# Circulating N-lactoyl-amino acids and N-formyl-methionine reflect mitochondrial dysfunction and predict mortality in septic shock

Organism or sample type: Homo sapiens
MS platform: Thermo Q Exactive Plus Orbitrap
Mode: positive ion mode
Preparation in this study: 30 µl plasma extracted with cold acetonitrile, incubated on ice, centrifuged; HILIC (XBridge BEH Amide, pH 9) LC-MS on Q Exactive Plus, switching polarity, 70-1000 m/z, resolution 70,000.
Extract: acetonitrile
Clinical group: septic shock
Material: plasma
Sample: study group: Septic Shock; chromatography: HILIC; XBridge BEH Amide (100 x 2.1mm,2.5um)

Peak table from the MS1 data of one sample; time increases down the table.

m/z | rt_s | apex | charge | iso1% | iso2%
245.138 | 319 | 1.1e6 | - | - | -
295.129 | 319 | 1.0e6 | 1 | 15 | -
134.081 | 319 | 1.0e6 | 1 | 6 | -
262.165 | 319 | 6.7e5 | - | - | -
388.074 | 319 | 5.1e5 | 1 | 14 | -
167.107 | 319 | 3.5e5 | - | - | -
121.101 | 319 | 3.0e5 | - | - | -
102.055 | 319 | 2.8e5 | - | - | -
209.117 | 319 | 2.6e5 | - | - | -
75.055 | 319 | 1.7e5 | - | - | -
191.107 | 319 | 1.6e5 | - | - | -
267.109 | 319 | 1.4e5 | - | - | -
892.924 | 319 | 9.5e4 | - | - | -
503.278 | 319 | 8.1e4 | - | - | -
205.101 | 319 | 7.0e4 | - | - | -
417.197 | 320 | 1.0e6 | 1 | 21 | -
148.043 | 320 | 1.0e6 | 1 | 7 | 6
76.076 | 320 | 2.7e5 | - | - | -
469.244 | 320 | 2.6e5 | 1 | 27 | -
455.167 | 320 | 2.2e5 | - | - | -
898.935 | 320 | 1.8e5 | - | - | -
230.139 | 320 | 1.3e5 | - | - | -
173.056 | 320 | 1.2e5 | - | - | -
119.073 | 321 | 6.7e5 | - | - | -
212.999 | 321 | 5.6e5 | - | - | -
381.027 | 321 | 2.5e5 | - | - | -
704.216 | 321 | 2.1e5 | 1 | 37 | -
252.143 | 321 | 1.5e5 | - | - | -
187.144 | 321 | 1.1e5 | - | - | -
245.107 | 322 | 1.2e6 | - | - | -
273.108 | 322 | 1.0e6 | - | - | -
239.089 | 322 | 1.0e6 | - | - | -
407.221 | 322 | 5.2e5 | - | - | -
255.063 | 322 | 5.1e5 | - | - | -
283.094 | 322 | 4.6e5 | - | - | -
228.973 | 322 | 2.8e5 | - | - | -
159.076 | 322 | 2.0e5 | - | - | -
342.191 | 322 | 1.3e5 | - | - | -
199.096 | 322 | 1.2e5 | - | - | -
234.145 | 322 | 1.2e5 | - | - | -
306.154 | 322 | 9.8e4 | - | - | -
129.055 | 322 | 8.5e4 | - | - | -
101.071 | 322 | 7.7e4 | - | - | -
217.107 | 322 | 7.2e4 | - | - | -
104.992 | 322 | 6.9e4 | - | - | -
226.155 | 322 | 6.8e4 | - | - | -
99.067 | 322 | 6.6e4 | - | - | -
135.080 | 322 | 6.5e4 | - | - | -
120.066 | 323 | 8.2e5 | - | - | -
219.026 | 323 | 5.1e5 | - | - | -
244.947 | 323 | 4.7e5 | - | - | -
216.123 | 323 | 3.8e5 | - | - | -
225.047 | 323 | 3.7e5 | - | - | -
192.102 | 323 | 2.6e5 | - | - | -
279.048 | 323 | 2.2e5 | - | - | -
815.817 | 323 | 2.0e5 | - | - | -
190.119 | 323 | 1.8e5 | - | - | -
375.098 | 323 | 1.6e5 | - | - | -
200.128 | 323 | 1.2e5 | - | - | -
100.039 | 323 | 8.2e4 | - | - | -
147.022 | 323 | 6.4e4 | - | - | -
144.102 | 325 | 1.2e6 | - | - | -
203.139 | 325 | 6.7e5 | - | - | -
83.060 | 325 | 3.8e5 | - | - | -
78.956 | 325 | 1.8e5 | - | - | -
146.118 | 325 | 7.1e4 | - | - | -
181.037 | 326 | 1.1e6 | - | - | -
204.042 | 326 | 7.1e5 | - | - | -
120.966 | 326 | 3.0e5 | - | - | -
316.785 | 326 | 3.0e5 | - | - | -
176.128 | 326 | 2.4e5 | - | - | -
162.899 | 326 | 2.0e5 | - | - | -
476.744 | 326 | 1.9e5 | - | - | -
278.830 | 326 | 1.7e5 | - | - | -
242.079 | 327 | 1.3e6 | - | - | -
198.053 | 327 | 1.2e6 | - | - | -
182.058 | 327 | 1.1e6 | - | - | -
267.110 | 327 | 1.0e6 | 1 | 11 | -
314.787 | 327 | 7.7e5 | - | - | -
232.842 | 327 | 7.0e5 | - | - | -
277.959 | 327 | 6.8e5 | - | - | -
104.107 | 327 | 6.3e5 | - | - | -
268.142 | 327 | 5.2e5 | - | - | -
204.978 | 327 | 5.0e5 | - | - | -
276.831 | 327 | 4.9e5 | - | - | -
212.068 | 327 | 3.6e5 | - | - | -
412.764 | 327 | 3.6e5 | - | - | -
376.787 | 327 | 3.5e5 | - | - | -
279.110 | 327 | 3.5e5 | - | - | -
181.980 | 327 | 2.7e5 | - | - | -
191.982 | 327 | 2.0e5 | - | - | -
474.765 | 327 | 2.0e5 | - | - | -
94.933 | 327 | 1.7e5 | - | - | -
430.793 | 327 | 1.6e5 | - | - | -
414.762 | 327 | 1.6e5 | - | - | -
232.073 | 327 | 1.3e5 | - | - | -
248.993 | 327 | 1.3e5 | - | - | -
519.088 | 327 | 1.1e5 | - | - | -
183.005 | 327 | 1.1e5 | - | - | -
212.956 | 327 | 9.4e4 | - | - | -
286.949 | 327 | 9.0e4 | - | - | -
330.818 | 328 | 1.1e6 | - | - | -
374.809 | 328 | 7.9e5 | - | - | -
472.785 | 328 | 7.3e5 | - | - | -
414.897 | 328 | 7.0e5 | - | - | -
630.781 | 328 | 4.4e5 | - | - | -
340.056 | 328 | 4.2e5 | - | - | -
428.795 | 328 | 3.8e5 | - | - | -
608.717 | 328 | 3.8e5 | - | - | -
84.911 | 328 | 3.7e5 | - | - | -
166.951 | 328 | 3.6e5 | - | - | -
512.874 | 328 | 3.4e5 | - | - | -
274.910 | 328 | 3.4e5 | - | - | -
668.736 | 328 | 3.4e5 | - | - | -
570.761 | 328 | 3.2e5 | - | - | -
256.982 | 328 | 2.9e5 | - | - | -
670.737 | 328 | 2.8e5 | - | - | -
474.783 | 328 | 2.7e5 | - | - | -
766.712 | 328 | 2.6e5 | - | - | -
376.806 | 328 | 2.5e5 | - | - | -
706.694 | 328 | 2.4e5 | - | - | -
532.806 | 328 | 2.4e5 | - | - | -
220.941 | 328 | 2.3e5 | - | - | -
804.671 | 328 | 2.3e5 | - | - | -
617.064 | 328 | 2.2e5 | - | - | -
124.923 | 328 | 2.1e5 | - | - | -
572.760 | 328 | 2.0e5 | - | - | -
356.855 | 328 | 2.0e5 | - | - | -
624.749 | 328 | 1.9e5 | - | - | -
572.740 | 328 | 1.9e5 | - | - | -
454.832 | 328 | 1.7e5 | - | - | -
632.759 | 328 | 1.7e5 | - | - | -
263.002 | 328 | 1.7e5 | - | - | -
416.895 | 328 | 1.7e5 | - | - | -
169.960 | 328 | 1.5e5 | - | - | -
510.741 | 328 | 1.4e5 | - | - | -
476.763 | 328 | 1.3e5 | - | - | -
308.849 | 328 | 1.2e5 | - | - | -
534.804 | 328 | 1.1e5 | - | - | -
216.082 | 328 | 9.4e4 | - | - | -
434.830 | 328 | 8.8e4 | - | - | -
122.924 | 329 | 1.3e6 | - | - | -
724.801 | 329 | 1.2e6 | - | - | -
568.783 | 329 | 1.2e6 | 1 | 16 | 52
334.873 | 329 | 1.1e6 | - | - | -
764.736 | 329 | 1.1e6 | - | - | -
318.878 | 329 | 1.0e6 | 1 | 8 | 32
110.027 | 329 | 9.5e5 | - | - | -
628.802 | 329 | 9.1e5 | - | - | -
185.939 | 329 | 8.9e5 | - | - | -
530.827 | 329 | 8.8e5 | 1 | 11 | 44
486.837 | 329 | 8.6e5 | 1 | 10 | 42
532.844 | 329 | 7.2e5 | - | - | -
726.802 | 329 | 7.1e5 | - | - | -
112.896 | 329 | 6.9e5 | - | - | -
220.901 | 329 | 6.4e5 | - | - | -
434.867 | 329 | 6.2e5 | - | - | -
194.905 | 329 | 6.1e5 | - | - | -
766.735 | 329 | 5.6e5 | - | - | -
822.779 | 329 | 5.2e5 | - | - | -
862.713 | 329 | 5.1e5 | - | - | -
584.814 | 329 | 4.9e5 | - | - | -
630.823 | 329 | 4.5e5 | - | - | -
276.850 | 329 | 4.4e5 | - | - | -
630.802 | 329 | 4.4e5 | - | - | -
336.871 | 329 | 4.4e5 | - | - | -
824.777 | 329 | 3.8e5 | - | - | -
388.860 | 329 | 3.7e5 | - | - | -
283.916 | 329 | 3.5e5 | - | - | -
381.892 | 329 | 3.5e5 | - | - | -
864.710 | 329 | 3.4e5 | - | - | -
376.825 | 329 | 3.2e5 | - | - | -
960.691 | 329 | 2.7e5 | - | - | -
632.782 | 329 | 2.6e5 | - | - | -
114.893 | 329 | 2.6e5 | - | - | -
586.812 | 329 | 2.5e5 | - | - | -
610.850 | 329 | 2.5e5 | - | - | -
140.942 | 329 | 2.3e5 | - | - | -
109.917 | 329 | 2.3e5 | - | - | -
138.933 | 329 | 2.2e5 | - | - | -
768.716 | 329 | 2.0e5 | - | - | -
474.802 | 329 | 1.8e5 | - | - | -
514.832 | 329 | 1.6e5 | - | - | -
922.754 | 329 | 1.6e5 | - | - | -
612.808 | 329 | 1.5e5 | - | - | -
222.899 | 329 | 1.5e5 | - | - | -
236.903 | 329 | 1.4e5 | - | - | -
365.087 | 329 | 1.4e5 | - | - | -
416.855 | 329 | 1.3e5 | - | - | -
315.879 | 329 | 1.3e5 | - | - | -
83.222 | 329 | 1.1e5 | - | - | -
79.925 | 329 | 9.1e4 | - | - | -
155.010 | 329 | 9.0e4 | - | - | -
265.035 | 331 | 3.9e5 | - | - | -
294.879 | 331 | 2.4e5 | - | - | -
238.919 | 331 | 2.4e5 | - | - | -
276.868 | 331 | 1.4e5 | - | - | -
187.937 | 331 | 1.3e5 | - | - | -
390.858 | 331 | 1.2e5 | - | - | -
658.861 | 332 | 1.2e6 | - | - | -
